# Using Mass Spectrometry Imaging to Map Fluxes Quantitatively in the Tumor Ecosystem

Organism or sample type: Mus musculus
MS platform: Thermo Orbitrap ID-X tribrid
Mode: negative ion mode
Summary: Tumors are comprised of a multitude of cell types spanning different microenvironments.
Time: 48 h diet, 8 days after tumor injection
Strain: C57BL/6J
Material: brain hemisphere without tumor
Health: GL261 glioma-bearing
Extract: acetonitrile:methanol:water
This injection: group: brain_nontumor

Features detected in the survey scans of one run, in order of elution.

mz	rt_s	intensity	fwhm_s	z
836.537	68	8.1e3	15	-
75.008	68	7.7e3	18	-
94.039	68	5.7e3	13	-
140.986	68	4.8e3	27	-
170.997	68	4.2e3	11	-
132.049	68	3.1e3	6	-
273.986	68	3.0e3	21	-
131.045	68	2.5e3	6	-
133.052	68	2.1e3	7	-
291.996	68	2.0e3	24	-
76.012	70	5.3e3	6	-
826.561	70	1.8e3	15	-
76.969	72	2.6e4	11	-
194.906	72	2.4e4	11	-
172.958	72	1.6e4	9	-
746.514	72	8.9e3	47	-
791.546	72	7.7e3	15	-
235.954	72	7.1e3	22	-
767.545	72	4.5e3	41	-
885.551	72	4.2e3	30	-
778.564	72	2.7e3	19	1
854.594	72	2.2e3	11	-
232.925	72	1.9e3	20	-
208.935	72	1.7e3	17	-
821.574	74	1.9e4	43	-
171.139	74	6.4e3	28	-
117.929	74	4.5e3	20	-
843.554	74	4.2e3	11	-
870.579	74	4.1e3	15	-
143.035	74	3.8e3	13	-
824.580	74	3.4e3	38	-
75.011	74	3.3e3	6	-
99.020	74	3.3e3	24	-
195.906	74	3.2e3	41	-
92.037	74	3.0e3	11	-
867.553	74	2.8e3	17	-
143.071	74	2.7e3	23	-
807.589	74	2.4e3	18	-
87.003	74	2.1e3	26	-
779.560	74	2.1e3	21	-
144.975	74	1.7e3	19	-
777.556	74	1.7e3	13	-
129.019	76	1.2e4	7	-
102.056	76	3.9e3	11	-
157.049	76	3.7e3	11	-
113.061	76	2.7e3	15	-
793.551	76	2.3e3	36	-
838.536	76	1.8e3	24	-
93.019	76	1.8e3	15	-
894.591	76	1.6e3	11	-
91.030	78	1.6e4	24	-
747.519	78	5.4e3	11	-
78.967	78	4.2e3	17	-
773.534	78	2.6e3	28	-
805.583	78	2.6e3	9	-
74.025	78	2.1e3	38	-
129.092	78	1.8e3	11	-
788.520	78	1.8e3	22	-
116.927	80	7.2e3	8	-
842.555	80	5.9e3	38	-
134.895	80	3.2e3	31	-
71.014	80	2.8e3	15	-
108.996	82	2.9e4	13	-
836.537	82	5.3e3	17	-
108.995	82	4.7e3	9	-
109.041	82	4.0e3	11	-
272.883	82	3.8e3	34	-
845.567	82	3.2e3	26	1
833.608	82	2.9e3	19	1
124.040	82	1.7e3	19	-
772.529	83	4.1e3	36	-
115.040	83	2.7e3	11	-
116.007	83	1.8e3	9	-
157.123	85	2.6e4	17	-
92.022	85	3.0e3	11	-
789.577	85	2.8e3	36	-
776.561	85	2.3e3	19	-
93.001	87	1.7e4	19	-
790.542	87	1.3e4	43	-
867.559	87	2.4e3	23	-
894.584	87	2.3e3	28	-
844.567	87	1.7e3	26	-
95.980	89	2.3e4	26	-
112.052	89	1.8e4	28	-
115.002	89	1.5e4	9	-
100.934	89	4.3e3	9	-
101.061	89	4.3e3	11	-
93.009	89	2.6e3	21	-
129.056	89	2.4e3	13	-
132.929	89	2.4e3	13	-
283.259	89	1.7e3	21	-
157.087	89	1.6e3	9	-
179.056	89	1.6e3	38	-
109.996	89	1.6e3	11	-
121.041	91	1.7e4	36	1
79.030	91	9.1e3	25	-
71.014	91	6.4e3	15	-
77.970	91	6.3e3	40	-
115.076	91	4.2e3	9	-
255.229	91	3.9e3	26	-
